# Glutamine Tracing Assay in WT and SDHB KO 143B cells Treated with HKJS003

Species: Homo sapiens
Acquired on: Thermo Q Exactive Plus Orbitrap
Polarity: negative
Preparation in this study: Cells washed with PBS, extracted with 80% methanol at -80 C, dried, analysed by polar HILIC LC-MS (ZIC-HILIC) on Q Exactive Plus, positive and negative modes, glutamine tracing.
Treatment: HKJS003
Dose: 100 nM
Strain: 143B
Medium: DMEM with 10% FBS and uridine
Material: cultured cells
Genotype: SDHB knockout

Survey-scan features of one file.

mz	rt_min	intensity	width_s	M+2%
309.280	1.96	2.1e5	8	-
313.175	1.96	2.1e5	10	-
750.545	1.96	1.5e5	20	-
307.264	1.96	1.4e5	9	-
392.761	1.96	1.1e5	7	-
410.237	1.96	9.3e4	6	-
337.311	1.96	7.6e4	7	-
250.145	1.96	7.5e4	10	-
356.263	1.96	7.5e4	6	-
339.327	1.96	7.0e4	9	-
321.174	1.96	5.7e4	7	-
328.231	1.97	1.8e5	9	-
275.169	1.97	1.7e5	7	-
367.216	1.97	1.4e5	9	-
327.233	1.97	1.3e5	11	-
309.154	1.97	1.1e5	10	80
323.169	1.97	1.1e5	12	-
315.137	1.97	1.0e5	9	-
362.238	1.97	8.1e4	8	-
311.188	1.97	6.8e4	13	-
329.249	1.97	5.8e4	12	-
283.111	1.99	2.7e5	7	-
714.509	1.99	1.4e5	14	-
223.028	1.99	1.1e5	16	-
826.558	1.99	1.1e5	13	-
740.525	1.99	8.5e4	14	-
354.248	1.99	8.4e4	9	-
350.216	1.99	8.1e4	9	-
303.200	1.99	7.2e4	7	-
890.558	1.99	6.9e4	12	-
880.609	1.99	6.3e4	12	-
262.096	1.99	6.3e4	7	-
386.237	1.99	6.1e4	9	-
295.264	1.99	9.1e4	9	-
555.274	1.99	8.2e4	10	-
259.246	1.99	6.0e4	10	-
295.137	1.99	5.8e4	7	-
695.466	1.99	5.7e4	19	-
868.572	2.01	4.2e5	14	-
257.240	2.01	3.2e5	10	-
870.587	2.01	2.6e5	19	-
866.556	2.01	2.3e5	13	-
509.289	2.01	2.2e5	10	-
255.088	2.01	1.9e5	10	-
892.572	2.01	1.7e5	14	-
303.233	2.01	1.6e5	23	-
305.249	2.01	1.3e5	10	-
894.586	2.01	1.2e5	14	-
251.096	2.01	1.2e5	9	-
855.596	2.01	1.1e5	16	-
534.490	2.01	9.4e4	8	-
817.543	2.01	8.8e4	10	-
698.486	2.01	7.7e4	14	-
297.047	2.01	7.6e4	12	-
896.601	2.01	7.2e4	10	-
878.592	2.01	6.7e4	6	-
725.513	2.01	5.8e4	14	-
283.138	2.01	5.6e4	12	-
329.235	2.01	5.5e4	9	-
536.505	2.01	2.5e5	11	-
269.131	2.01	1.4e5	7	-
251.202	2.01	1.1e5	10	-
313.079	2.01	9.7e4	12	-
688.493	2.01	7.7e4	13	-
483.273	2.01	6.1e4	10	-
844.572	2.03	4.7e5	19	-
277.145	2.03	4.1e5	7	-
842.557	2.03	3.1e5	14	-
830.593	2.03	2.2e5	22	-
790.524	2.03	2.1e5	13	-
249.078	2.03	1.8e5	8	-
776.547	2.03	1.8e5	23	-
852.576	2.03	1.7e5	13	-
299.259	2.03	1.2e5	9	-
832.572	2.03	1.1e5	22	-
824.584	2.03	1.1e5	26	-
700.500	2.03	1.0e5	24	-
840.540	2.03	1.0e5	14	-
388.156	2.03	8.3e4	9	-
807.559	2.03	7.4e4	17	-
631.471	2.03	6.9e4	22	-
265.254	2.03	6.7e4	7	-
497.168	2.03	6.4e4	10	-
804.541	2.03	6.1e4	7	-
336.327	2.03	6.1e4	12	-
283.147	2.03	5.5e4	9	-
295.228	2.03	5.3e4	13	-
341.306	2.04	2.1e5	10	-
697.482	2.04	1.5e5	14	-
249.154	2.04	1.3e5	9	-
683.502	2.04	5.4e4	14	-
241.072	2.06	4.4e5	9	-
804.577	2.06	3.3e5	29	-
671.467	2.06	3.2e5	16	-
343.322	2.06	2.2e5	10	-
271.228	2.06	2.1e5	13	-
854.592	2.06	2.0e5	20	-
239.238	2.06	1.9e5	10	-
297.244	2.06	1.9e5	13	-
269.213	2.06	1.8e5	15	-
